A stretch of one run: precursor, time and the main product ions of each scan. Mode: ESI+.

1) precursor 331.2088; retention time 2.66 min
[86.092]=0.03; [124.085]=0.04; [130.066]=0.07; [143.090]=0.04; [168.214]=0.03; [181.064]=0.04; [182.074]=0.03; [191.107]=0.05; [192.090]=0.05; [211.075]=0.05; [253.084]=0.07; [272.176]=0.03; [281.123]=0.03; [295.100]=0.14; [322.120]=0.03; [329.159]=0.06; [329.195]=0.12; [331.210]=1.00

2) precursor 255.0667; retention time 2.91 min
[87.047]=0.07; [90.953]=0.05; [107.050]=0.05; [110.112]=0.07; [119.050]=0.04; [121.027]=0.03; [128.065]=0.03; [137.027]=0.14; [153.068]=0.10; [155.064]=0.05; [157.087]=0.03; [163.036]=0.05; [168.082]=0.06; [180.025]=0.06; [184.053]=0.04; [189.032]=0.05; [212.975]=0.03; [255.066]=1.00

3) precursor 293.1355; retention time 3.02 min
[81.070]=0.13; [115.052]=0.13; [139.052]=0.14; [143.097]=0.15; [168.182]=0.18; [169.075]=0.19; [171.167]=0.19; [190.132]=0.17; [204.150]=0.13; [220.132]=0.12; [226.015]=0.16; [233.111]=0.28; [233.135]=0.14; [246.105]=0.19; [248.158]=0.14; [256.073]=0.12; [263.149]=0.14; [293.135]=1.00

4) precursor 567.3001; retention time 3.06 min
[81.073]=0.09; [89.059]=0.14; [117.089]=0.08; [119.084]=0.17; [121.100]=0.07; [133.084]=0.15; [133.101]=0.12; [135.116]=0.10; [149.095]=0.12; [175.149]=0.17; [189.165]=0.08; [217.159]=0.07; [235.167]=0.07; [317.209]=0.10; [487.341]=1.00; [488.347]=0.29; [489.345]=0.06; [567.298]=0.96

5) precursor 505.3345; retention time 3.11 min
[80.055]=0.03; [89.064]=0.03; [99.044]=0.03; [102.066]=0.05; [116.074]=0.03; [121.062]=0.02; [124.086]=0.02; [133.091]=0.03; [177.115]=0.03; [228.130]=0.02; [293.190]=0.02; [358.930]=0.02; [440.321]=0.02; [443.207]=0.02; [461.451]=0.02; [503.321]=0.30; [503.390]=0.02; [505.335]=1.00

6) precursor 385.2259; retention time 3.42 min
[91.053]=0.39; [95.086]=0.13; [105.070]=0.40; [117.067]=0.16; [119.084]=0.16; [121.099]=0.18; [131.085]=0.29; [133.099]=0.18; [143.088]=0.16; [147.117]=1.00; [161.095]=0.14; [181.118]=0.21; [187.145]=0.27; [205.155]=0.20; [213.126]=0.20; [265.179]=0.13; [367.223]=0.15; [383.201]=0.16

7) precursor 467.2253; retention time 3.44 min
[78.016]=0.07; [81.069]=0.07; [105.073]=0.09; [119.083]=0.08; [133.092]=0.06; [145.099]=0.11; [147.114]=0.26; [205.160]=0.07; [207.135]=0.07; [228.166]=0.07; [289.142]=0.08; [327.186]=0.09; [347.181]=0.15; [391.143]=0.12; [407.199]=0.25; [409.206]=0.08; [464.243]=0.07; [467.226]=1.00

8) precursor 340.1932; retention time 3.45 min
[85.066]=0.08; [85.105]=0.09; [91.055]=0.52; [93.071]=0.14; [133.101]=0.10; [134.069]=0.10; [157.072]=0.08; [171.012]=0.12; [203.148]=0.08; [246.214]=0.09; [269.071]=0.07; [279.201]=0.08; [284.074]=0.08; [299.168]=0.49; [317.179]=1.00; [318.175]=0.20; [335.186]=0.12; [336.192]=0.09

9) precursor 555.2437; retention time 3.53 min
[91.054]=0.07; [107.085]=0.04; [116.062]=0.05; [117.073]=0.08; [131.085]=0.17; [143.087]=0.04; [144.094]=0.03; [145.101]=0.12; [173.131]=0.12; [313.178]=0.04; [433.222]=0.06; [435.199]=0.06; [493.249]=0.10; [494.243]=0.04; [495.221]=0.17; [552.246]=0.07; [553.263]=0.80; [555.246]=1.00

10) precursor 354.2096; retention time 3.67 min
[91.054]=0.22; [119.086]=0.12; [131.084]=0.22; [145.102]=0.22; [171.010]=0.14; [185.025]=0.14; [189.123]=0.16; [189.167]=0.11; [203.171]=0.12; [205.123]=0.11; [213.167]=0.18; [219.102]=0.10; [309.256]=0.37; [313.179]=1.00; [314.185]=0.19; [331.192]=0.98; [332.201]=0.21; [333.189]=0.22

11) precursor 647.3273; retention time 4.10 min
[91.054]=0.12; [95.085]=0.06; [119.087]=0.05; [129.070]=0.06; [133.102]=0.04; [143.087]=0.05; [145.099]=0.11; [147.116]=0.05; [157.101]=0.07; [169.100]=0.07; [171.119]=0.10; [227.180]=1.00; [228.182]=0.19; [230.247]=0.08; [285.229]=0.05; [287.199]=0.35; [288.204]=0.06; [347.217]=0.04

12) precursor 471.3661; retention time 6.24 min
[469.315]=0.11; [471.366]=1.00

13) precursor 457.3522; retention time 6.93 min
[85.103]=0.03; [95.085]=0.05; [107.086]=0.04; [179.145]=0.04; [184.130]=0.04; [217.162]=0.04; [311.296]=1.00; [312.304]=0.08; [313.296]=0.03; [454.331]=0.07; [455.331]=0.13; [457.355]=0.27

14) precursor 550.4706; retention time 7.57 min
[95.086]=0.05; [105.069]=0.06; [109.101]=0.12; [119.087]=0.08; [121.101]=0.07; [133.099]=0.10; [135.115]=0.09; [145.101]=0.14; [156.090]=0.05; [157.100]=0.09; [173.131]=0.06; [175.146]=0.11; [197.132]=0.05; [201.166]=0.06; [208.118]=0.06; [311.293]=0.15; [339.326]=1.00; [340.332]=0.21

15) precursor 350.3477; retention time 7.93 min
[86.102]=0.05; [95.088]=0.05; [111.120]=0.03; [181.139]=0.02; [199.168]=0.07; [313.317]=0.05; [332.347]=0.06; [333.302]=0.04; [345.889]=0.05; [350.346]=1.00

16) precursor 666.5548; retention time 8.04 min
[123.119]=0.04; [133.085]=0.09; [283.264]=0.03; [367.359]=1.00; [368.361]=0.26; [369.365]=0.04; [456.419]=0.03; [649.521]=0.04; [650.517]=0.05; [663.492]=0.11; [664.495]=0.09; [666.556]=0.09

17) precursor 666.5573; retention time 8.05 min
[89.060]=0.07; [133.087]=0.09; [135.114]=0.03; [149.137]=0.04; [367.358]=1.00; [368.362]=0.13; [421.266]=0.03; [649.531]=0.07; [663.493]=0.24; [664.500]=0.08; [666.554]=0.07

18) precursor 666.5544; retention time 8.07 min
[133.087]=0.10; [135.113]=0.04; [149.130]=0.06; [177.113]=0.10; [233.176]=0.05; [233.224]=0.07; [283.187]=0.05; [367.356]=1.00; [368.361]=0.41; [369.364]=0.08; [381.355]=0.04; [649.496]=0.06; [650.513]=0.07; [651.546]=0.05; [663.413]=0.05; [663.493]=0.56; [663.575]=0.05; [664.496]=0.13

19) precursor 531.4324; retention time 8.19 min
[83.091]=0.07; [85.107]=0.14; [97.107]=0.08; [99.123]=0.07; [105.006]=1.00; [106.008]=0.04; [111.122]=0.11; [113.137]=0.08; [123.016]=0.25; [125.137]=0.03; [169.201]=0.10; [177.029]=0.04; [241.228]=0.03; [273.203]=0.08; [291.211]=0.15; [345.225]=0.34; [346.225]=0.09; [531.434]=0.19

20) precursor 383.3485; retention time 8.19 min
[87.049]=0.10; [95.091]=0.13; [97.069]=0.38; [109.071]=0.53; [115.060]=0.09; [128.070]=0.09; [135.122]=0.25; [157.110]=0.07; [173.105]=0.16; [189.170]=0.14; [201.087]=0.09; [209.147]=0.08; [247.251]=0.09; [259.228]=0.10; [369.323]=0.08; [381.331]=0.28; [381.370]=0.07; [383.350]=1.00

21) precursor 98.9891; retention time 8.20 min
[81.073]=0.20; [98.988]=1.00

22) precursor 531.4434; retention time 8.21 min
[83.093]=0.05; [85.108]=0.14; [97.108]=0.05; [99.124]=0.06; [105.008]=1.00; [106.010]=0.04; [107.004]=0.04; [111.124]=0.12; [113.141]=0.08; [123.019]=0.25; [125.141]=0.04; [169.206]=0.07; [241.232]=0.04; [273.205]=0.15; [291.217]=0.10; [345.232]=0.31; [346.237]=0.05; [531.441]=0.16

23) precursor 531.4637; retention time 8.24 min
[77.014]=0.09; [83.096]=0.06; [85.112]=0.17; [97.112]=0.14; [99.127]=0.05; [105.011]=1.00; [106.097]=0.05; [111.127]=0.05; [113.145]=0.07; [123.024]=0.34; [127.162]=0.06; [169.214]=0.11; [177.041]=0.04; [273.217]=0.14; [291.229]=0.05; [345.246]=0.32; [367.394]=0.04; [531.465]=0.20

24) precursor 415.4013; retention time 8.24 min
[77.014]=0.06; [85.111]=0.06; [119.098]=0.03; [135.097]=0.03; [151.091]=1.00; [152.096]=0.12; [162.088]=0.05; [163.092]=0.04; [163.131]=0.03; [165.108]=0.07; [175.096]=0.04; [177.112]=0.30; [191.125]=0.18; [205.145]=0.24; [220.163]=0.04; [413.427]=0.08; [415.400]=0.16

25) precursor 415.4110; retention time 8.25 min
[83.097]=0.07; [85.112]=0.05; [111.128]=0.05; [123.096]=0.10; [150.117]=0.05; [151.095]=1.00; [152.101]=0.13; [163.132]=0.05; [176.101]=0.05; [177.113]=0.20; [178.118]=0.06; [187.138]=0.06; [191.131]=0.25; [192.131]=0.04; [205.151]=0.21; [219.162]=0.08; [413.431]=0.25; [415.413]=0.14

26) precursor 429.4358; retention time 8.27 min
[131.103]=0.09; [149.117]=0.13; [162.092]=0.05; [163.136]=0.10; [165.115]=0.64; [166.120]=0.06; [167.095]=0.10; [175.137]=0.07; [177.117]=0.07; [177.153]=0.05; [191.136]=0.09; [192.142]=0.05; [201.160]=0.07; [205.149]=0.06; [219.166]=0.09; [317.286]=0.05; [427.453]=0.05; [429.437]=1.00

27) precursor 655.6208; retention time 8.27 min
[106.065]=0.17; [116.051]=0.08; [135.137]=0.07; [145.082]=0.34; [251.274]=0.13; [280.302]=0.20; [281.309]=0.08; [283.306]=0.09; [308.301]=1.00; [309.306]=0.14; [326.315]=0.12; [327.318]=0.08; [330.312]=0.16; [395.347]=0.16; [413.363]=0.25; [414.365]=0.07; [637.611]=0.20; [638.612]=0.10

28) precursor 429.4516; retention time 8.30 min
[83.102]=0.03; [149.121]=0.04; [163.143]=0.16; [164.147]=0.03; [165.121]=0.43; [166.124]=0.05; [167.100]=0.15; [175.143]=0.03; [177.124]=0.11; [191.143]=0.04; [205.159]=0.10; [219.175]=0.06; [233.195]=0.04; [317.308]=0.04; [345.344]=0.03; [427.385]=0.04; [427.447]=0.03; [429.451]=1.00

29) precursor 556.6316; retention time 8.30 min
[79.069]=0.04; [81.084]=0.06; [83.101]=0.05; [95.100]=0.04; [109.122]=0.06; [252.317]=0.14; [268.317]=0.05; [270.328]=0.35; [271.335]=0.08; [286.322]=0.04; [288.342]=0.08; [520.602]=0.22; [521.606]=0.04; [538.617]=1.00; [539.626]=0.30; [540.631]=0.06; [554.550]=0.06; [556.632]=0.79

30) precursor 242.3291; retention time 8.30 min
[123.103]=0.13; [215.131]=0.10; [234.477]=0.05; [242.327]=1.00

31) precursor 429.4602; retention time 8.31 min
[81.088]=0.05; [135.108]=0.04; [137.124]=0.04; [151.105]=0.06; [163.146]=0.12; [165.125]=0.64; [167.104]=0.17; [175.145]=0.05; [177.127]=0.11; [191.149]=0.06; [203.148]=0.05; [205.164]=0.08; [219.183]=0.05; [317.309]=0.04; [401.428]=0.04; [413.429]=0.04; [427.473]=0.06; [429.458]=1.00

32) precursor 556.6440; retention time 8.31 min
[81.088]=0.05; [97.121]=0.08; [109.124]=0.08; [119.111]=0.06; [123.142]=0.05; [124.112]=0.09; [252.319]=0.28; [270.335]=0.33; [286.334]=0.05; [288.351]=0.07; [340.392]=0.04; [473.472]=0.05; [520.617]=0.21; [521.622]=0.05; [538.628]=1.00; [539.634]=0.33; [554.562]=0.06; [556.645]=0.48

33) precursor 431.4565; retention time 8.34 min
[99.008]=1.00; [117.023]=0.10; [137.093]=0.03; [163.151]=0.04; [165.131]=0.16; [167.110]=0.21; [207.153]=0.04; [429.479]=0.17; [431.455]=0.30

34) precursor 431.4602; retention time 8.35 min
[99.009]=1.00; [117.025]=0.09; [137.093]=0.05; [151.113]=0.06; [165.095]=0.04; [165.133]=0.09; [167.112]=0.32; [207.153]=0.06; [221.171]=0.05; [413.444]=0.03; [429.483]=0.14; [431.460]=0.40

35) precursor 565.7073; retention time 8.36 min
[79.073]=0.11; [81.090]=0.10; [97.127]=0.08; [109.129]=0.09; [129.102]=0.07; [135.145]=0.06; [159.158]=0.05; [171.162]=0.05; [173.175]=0.08; [177.203]=0.05; [187.196]=0.04; [282.351]=1.00; [283.316]=0.05; [283.350]=0.36; [331.876]=0.06; [545.650]=0.06; [550.669]=0.05; [565.707]=0.76

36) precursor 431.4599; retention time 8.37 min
[99.009]=1.00; [117.024]=0.06; [137.094]=0.04; [151.112]=0.10; [165.094]=0.03; [165.132]=0.16; [167.112]=0.34; [177.134]=0.04; [191.154]=0.04; [193.132]=0.06; [207.155]=0.07; [413.447]=0.06; [429.480]=0.17; [431.460]=0.61

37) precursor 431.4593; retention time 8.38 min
[99.009]=1.00; [117.025]=0.12; [137.093]=0.04; [151.112]=0.05; [165.094]=0.03; [165.133]=0.15; [167.111]=0.28; [177.136]=0.04; [193.133]=0.05; [207.152]=0.06; [221.174]=0.06; [413.438]=0.03; [429.479]=0.16; [431.458]=0.49

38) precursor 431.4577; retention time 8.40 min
[85.122]=0.03; [99.009]=1.00; [117.024]=0.10; [151.113]=0.06; [165.130]=0.12; [167.112]=0.22; [429.479]=0.17; [431.458]=0.31

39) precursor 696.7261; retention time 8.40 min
[95.107]=0.05; [121.130]=0.08; [133.116]=0.05; [135.151]=0.08; [145.136]=0.10; [149.166]=0.06; [173.176]=0.07; [175.191]=0.08; [201.215]=0.10; [227.234]=0.06; [243.267]=0.05; [244.235]=0.05; [283.332]=0.07; [339.350]=0.18; [397.482]=0.06; [414.402]=1.00; [415.405]=0.34; [693.737]=0.13

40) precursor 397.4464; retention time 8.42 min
[79.077]=0.05; [95.108]=0.05; [97.089]=0.19; [107.113]=0.09; [109.091]=0.08; [119.115]=0.06; [128.081]=0.05; [134.139]=0.07; [137.163]=0.05; [185.156]=0.05; [217.260]=0.07; [257.229]=0.06; [283.336]=0.07; [313.327]=0.05; [329.353]=0.05; [395.443]=0.10; [395.464]=0.10; [397.446]=1.00

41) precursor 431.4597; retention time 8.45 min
[99.009]=1.00; [117.023]=0.08; [165.132]=0.11; [167.111]=0.12; [177.138]=0.03; [429.479]=0.12; [431.459]=0.10

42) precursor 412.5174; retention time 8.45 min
[83.107]=0.36; [95.076]=0.19; [95.110]=0.40; [121.092]=0.26; [123.109]=0.21; [129.159]=0.20; [131.126]=0.18; [134.091]=0.22; [151.114]=1.00; [161.172]=0.20; [177.122]=0.18; [179.227]=0.21; [204.229]=0.18; [231.272]=0.23; [245.175]=0.19; [387.447]=0.19; [396.479]=0.32; [410.452]=0.87

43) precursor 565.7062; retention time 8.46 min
[109.130]=0.17; [119.118]=0.07; [123.112]=0.07; [125.128]=0.05; [155.993]=0.05; [175.195]=0.04; [181.149]=0.05; [183.166]=0.05; [203.231]=0.05; [264.334]=0.16; [265.322]=0.06; [282.351]=1.00; [283.352]=0.26; [284.334]=0.05; [330.309]=0.05; [550.660]=0.09; [551.659]=0.05; [565.704]=0.40

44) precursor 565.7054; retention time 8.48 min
[81.090]=0.08; [95.113]=0.07; [109.128]=0.08; [119.116]=0.05; [121.130]=0.04; [155.148]=0.05; [163.191]=0.04; [182.157]=0.06; [193.151]=0.05; [205.211]=0.04; [211.194]=0.05; [282.349]=1.00; [283.337]=0.08; [307.287]=0.04; [310.388]=0.81; [548.715]=0.06; [563.574]=0.05; [565.705]=0.82

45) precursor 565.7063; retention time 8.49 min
[95.072]=0.04; [107.114]=0.04; [109.126]=0.10; [121.130]=0.04; [155.126]=0.04; [157.133]=0.04; [173.156]=0.04; [181.146]=0.05; [197.180]=0.04; [221.190]=0.05; [264.333]=0.14; [265.319]=0.05; [281.306]=0.04; [282.349]=1.00; [283.349]=0.21; [311.387]=0.24; [544.640]=0.04; [565.711]=0.48

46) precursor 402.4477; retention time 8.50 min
[97.124]=0.08; [109.096]=0.10; [112.145]=0.04; [121.093]=0.07; [136.081]=0.04; [137.093]=0.65; [138.100]=0.28; [150.104]=0.12; [159.117]=0.04; [161.097]=0.04; [177.132]=0.33; [178.140]=0.13; [191.176]=0.05; [192.158]=0.06; [206.172]=0.04; [255.295]=0.06; [400.472]=0.13; [402.447]=1.00

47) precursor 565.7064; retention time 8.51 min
[81.088]=0.03; [109.129]=0.09; [119.118]=0.05; [137.167]=0.03; [179.130]=0.04; [235.198]=0.03; [264.334]=0.18; [282.349]=1.00; [283.348]=0.22; [310.388]=0.87; [311.386]=0.14; [410.498]=0.04; [545.656]=0.05; [565.706]=0.44

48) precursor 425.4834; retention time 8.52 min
[83.107]=0.10; [87.046]=0.08; [95.110]=0.21; [97.124]=0.13; [109.129]=0.17; [111.142]=0.12; [137.131]=0.11; [137.170]=0.12; [149.173]=0.21; [165.133]=0.20; [175.124]=0.10; [175.157]=0.07; [177.133]=0.06; [179.222]=0.10; [184.171]=0.08; [406.061]=0.06; [423.471]=0.84; [425.486]=1.00

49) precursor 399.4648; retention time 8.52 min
[81.090]=0.06; [83.105]=0.06; [97.126]=0.11; [108.083]=0.07; [108.115]=0.08; [123.147]=0.07; [125.166]=0.11; [136.087]=0.28; [137.093]=0.83; [138.102]=0.24; [150.107]=0.12; [157.142]=0.06; [162.106]=0.07; [163.118]=0.09; [177.135]=0.42; [185.172]=0.06; [397.450]=0.58; [399.463]=1.00

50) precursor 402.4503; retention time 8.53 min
[80.082]=0.01; [97.125]=0.01; [108.084]=0.02; [109.095]=0.02; [121.095]=0.01; [123.075]=0.02; [136.086]=0.08; [137.094]=0.22; [138.101]=0.09; [149.134]=0.01; [150.105]=0.04; [163.116]=0.02; [177.135]=0.19; [178.140]=0.01; [191.154]=0.02; [192.166]=0.01; [400.467]=0.02; [402.450]=1.00

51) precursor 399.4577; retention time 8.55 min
[95.108]=0.09; [107.108]=0.10; [109.089]=0.28; [121.091]=0.12; [123.107]=0.12; [136.086]=0.39; [137.091]=1.00; [138.096]=0.49; [149.130]=0.13; [150.103]=0.13; [159.118]=0.07; [162.179]=0.08; [163.112]=0.11; [177.133]=0.58; [191.150]=0.11; [397.363]=0.07; [397.439]=0.49; [399.456]=0.89

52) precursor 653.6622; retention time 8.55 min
[87.065]=0.19; [111.142]=0.12; [131.112]=0.12; [135.151]=0.15; [145.137]=0.17; [147.113]=0.12; [173.172]=0.15; [209.180]=0.13; [264.332]=0.17; [283.328]=0.79; [284.339]=0.20; [309.328]=0.27; [311.364]=0.42; [355.345]=1.00; [356.352]=0.24; [357.381]=0.13; [635.806]=0.25; [651.653]=0.13

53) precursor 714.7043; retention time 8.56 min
[119.108]=0.10; [133.130]=0.10; [135.143]=0.07; [147.145]=0.09; [159.145]=0.07; [161.163]=0.07; [189.199]=0.07; [211.191]=0.11; [213.204]=0.10; [283.320]=0.07; [311.351]=0.12; [321.319]=0.10; [339.333]=0.21; [414.380]=1.00; [415.382]=0.32; [416.387]=0.11; [692.783]=0.07; [711.809]=0.10

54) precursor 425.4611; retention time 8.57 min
[77.022]=0.13; [95.102]=0.08; [109.127]=0.07; [111.133]=0.07; [121.123]=0.07; [125.155]=0.11; [137.119]=0.07; [137.159]=0.06; [165.123]=0.31; [166.117]=0.08; [179.143]=0.07; [192.128]=0.09; [199.186]=0.08; [277.269]=0.09; [373.451]=0.07; [423.392]=0.09; [423.450]=0.57; [425.460]=1.00

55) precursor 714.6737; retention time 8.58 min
[119.104]=0.06; [135.137]=0.08; [158.104]=0.08; [159.138]=0.05; [177.155]=0.04; [211.180]=0.09; [215.213]=0.11; [229.191]=0.11; [229.227]=0.06; [283.303]=0.04; [311.342]=0.12; [321.303]=0.08; [339.319]=0.20; [414.361]=1.00; [415.365]=0.25; [416.370]=0.06; [693.765]=0.06; [711.774]=0.05

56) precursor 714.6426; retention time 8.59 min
[95.095]=0.05; [121.114]=0.07; [133.114]=0.09; [147.132]=0.05; [149.145]=0.05; [158.099]=0.08; [161.150]=0.05; [187.171]=0.10; [203.166]=0.05; [211.172]=0.12; [215.201]=0.12; [230.189]=0.05; [243.203]=0.05; [311.325]=0.10; [321.294]=0.09; [339.304]=0.19; [414.344]=1.00; [415.347]=0.35

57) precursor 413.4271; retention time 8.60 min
[75.873]=0.05; [77.017]=0.05; [83.095]=0.13; [95.095]=0.08; [111.130]=0.06; [124.135]=0.05; [132.095]=0.05; [133.108]=0.07; [150.141]=0.05; [161.061]=0.05; [176.785]=0.05; [204.110]=0.05; [238.161]=0.06; [257.212]=0.07; [360.323]=0.05; [395.411]=0.05; [411.408]=0.49; [413.427]=1.00

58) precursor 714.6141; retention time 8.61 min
[133.110]=0.05; [147.126]=0.05; [159.126]=0.07; [161.143]=0.10; [175.154]=0.06; [185.144]=0.05; [187.162]=0.04; [211.162]=0.07; [215.192]=0.05; [216.198]=0.06; [243.188]=0.06; [283.281]=0.06; [321.275]=0.05; [339.288]=0.10; [340.292]=0.05; [414.327]=1.00; [415.331]=0.28; [693.705]=0.05

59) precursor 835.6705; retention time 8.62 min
[87.047]=0.03; [101.061]=0.04; [117.093]=0.05; [175.137]=0.04; [199.174]=0.58; [200.177]=0.05; [227.207]=0.27; [228.205]=0.07; [255.236]=0.20; [283.271]=0.36; [284.273]=0.05; [311.302]=1.00; [312.305]=0.20; [313.309]=0.05; [832.741]=0.07; [833.626]=0.04; [833.748]=0.04

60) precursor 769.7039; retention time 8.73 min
[97.067]=0.10; [109.067]=0.14; [123.083]=0.04; [367.342]=0.04; [385.354]=1.00; [386.358]=0.28

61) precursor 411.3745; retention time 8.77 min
[83.088]=0.12; [95.089]=0.09; [97.067]=0.33; [109.069]=0.30; [109.103]=0.11; [123.087]=0.12; [131.087]=0.06; [137.139]=0.06; [139.152]=0.07; [147.116]=0.05; [151.080]=0.08; [151.156]=0.07; [185.137]=0.05; [299.106]=0.05; [299.235]=0.07; [309.270]=0.06; [409.359]=0.18; [411.371]=1.00

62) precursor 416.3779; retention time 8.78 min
[122.076]=0.03; [123.085]=0.04; [137.064]=0.03; [150.072]=0.08; [151.079]=0.68; [152.085]=0.06; [177.097]=0.04; [191.111]=0.18; [192.118]=0.03; [205.128]=0.03; [414.393]=0.05; [416.377]=1.00

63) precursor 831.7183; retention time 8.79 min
[283.272]=0.66; [284.275]=0.13; [311.304]=1.00; [312.307]=0.20

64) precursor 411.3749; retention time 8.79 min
[81.073]=0.13; [95.090]=0.11; [97.068]=0.31; [97.105]=0.13; [109.069]=0.31; [109.104]=0.14; [119.088]=0.11; [121.069]=0.12; [121.106]=0.11; [123.083]=0.23; [137.136]=0.10; [151.078]=0.33; [171.030]=0.08; [177.098]=0.14; [191.112]=0.18; [204.200]=0.09; [409.357]=0.14; [411.372]=1.00

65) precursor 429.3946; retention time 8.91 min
[85.107]=0.09; [107.089]=0.05; [131.102]=0.05; [137.102]=0.06; [149.105]=0.07; [151.083]=0.07; [161.106]=0.05; [163.117]=0.05; [165.099]=0.77; [167.084]=0.06; [177.098]=0.13; [189.133]=0.06; [191.114]=0.13; [219.145]=0.11; [247.185]=0.06; [261.197]=0.08; [427.422]=0.66; [429.392]=1.00

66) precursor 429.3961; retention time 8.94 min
[85.107]=0.08; [123.126]=0.06; [125.142]=0.05; [136.095]=0.05; [149.102]=0.12; [163.121]=0.10; [164.092]=0.09; [165.100]=0.65; [166.101]=0.11; [177.101]=0.12; [191.117]=0.08; [205.135]=0.08; [219.145]=0.06; [243.190]=0.06; [289.236]=0.05; [345.297]=0.06; [427.418]=0.30; [429.397]=1.00

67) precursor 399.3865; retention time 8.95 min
[79.058]=0.04; [95.091]=0.03; [97.070]=0.29; [97.107]=0.03; [98.073]=0.03; [105.077]=0.03; [109.072]=0.24; [110.073]=0.03; [123.088]=0.08; [131.092]=0.03; [159.126]=0.03; [163.121]=0.03; [163.154]=0.03; [199.088]=0.03; [381.371]=0.06; [397.370]=0.04; [397.414]=0.06; [399.386]=1.00

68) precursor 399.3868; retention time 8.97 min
[79.061]=0.02; [81.075]=0.04; [83.054]=0.03; [93.075]=0.03; [95.090]=0.03; [97.071]=0.22; [98.080]=0.02; [109.072]=0.33; [110.073]=0.02; [123.088]=0.05; [135.122]=0.04; [137.141]=0.03; [173.146]=0.02; [177.139]=0.02; [329.315]=0.03; [381.377]=0.04; [382.381]=0.02; [399.386]=1.00

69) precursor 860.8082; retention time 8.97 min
[117.097]=0.03; [255.248]=0.08; [269.266]=0.03; [281.268]=0.03; [283.281]=0.15; [284.286]=0.03; [309.292]=0.02; [311.312]=0.44; [312.317]=0.10; [313.322]=0.02; [399.384]=0.02; [400.387]=0.02; [427.404]=0.03; [463.422]=0.02; [856.737]=0.27; [857.744]=0.08; [858.736]=0.02; [860.808]=1.00

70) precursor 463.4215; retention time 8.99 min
[98.991]=1.00; [117.004]=0.13; [141.136]=0.03; [311.320]=0.04; [461.414]=0.04; [463.428]=0.11

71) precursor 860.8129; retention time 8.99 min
[117.099]=0.06; [175.143]=0.03; [197.095]=0.03; [255.249]=0.38; [256.252]=0.05; [281.266]=0.03; [283.280]=0.45; [284.287]=0.09; [297.266]=0.03; [309.296]=0.03; [311.313]=0.40; [312.319]=0.07; [427.422]=0.05; [856.741]=0.24; [857.683]=0.06; [857.736]=0.09; [858.745]=0.04; [860.810]=1.00

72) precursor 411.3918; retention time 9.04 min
[79.060]=0.03; [81.076]=0.06; [83.092]=0.34; [97.073]=0.12; [97.106]=0.07; [98.080]=0.03; [98.111]=0.04; [109.073]=0.10; [123.090]=0.04; [123.123]=0.06; [125.148]=0.03; [133.077]=0.03; [133.112]=0.05; [139.160]=0.05; [140.161]=0.03; [163.165]=0.03; [409.408]=0.03; [411.390]=1.00

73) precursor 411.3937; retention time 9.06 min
[83.059]=0.04; [83.092]=0.35; [93.076]=0.04; [95.093]=0.07; [97.073]=0.22; [97.108]=0.13; [109.073]=0.14; [109.111]=0.06; [121.112]=0.07; [149.110]=0.04; [161.110]=0.06; [163.166]=0.05; [187.161]=0.06; [309.277]=0.04; [327.291]=0.10; [394.434]=0.08; [409.287]=0.07; [411.395]=1.00

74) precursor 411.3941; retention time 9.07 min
[79.062]=0.06; [81.077]=0.17; [83.055]=0.11; [83.093]=0.20; [91.066]=0.09; [95.091]=0.07; [97.073]=0.14; [109.075]=0.08; [135.134]=0.07; [139.156]=0.07; [147.128]=0.07; [148.135]=0.06; [149.112]=0.07; [157.118]=0.08; [210.252]=0.09; [349.262]=0.06; [394.341]=0.09; [411.394]=1.00

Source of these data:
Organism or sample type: Homo sapiens
Mass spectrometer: maXis
Study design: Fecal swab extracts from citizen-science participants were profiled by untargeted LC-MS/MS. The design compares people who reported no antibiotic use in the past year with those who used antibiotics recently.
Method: RP C18 LC-MS/MS positive, maXis qTOF
Material: feces (swab extract)
Extract: 90% ethanol
Study: AMG 500 antibiotics 09222016
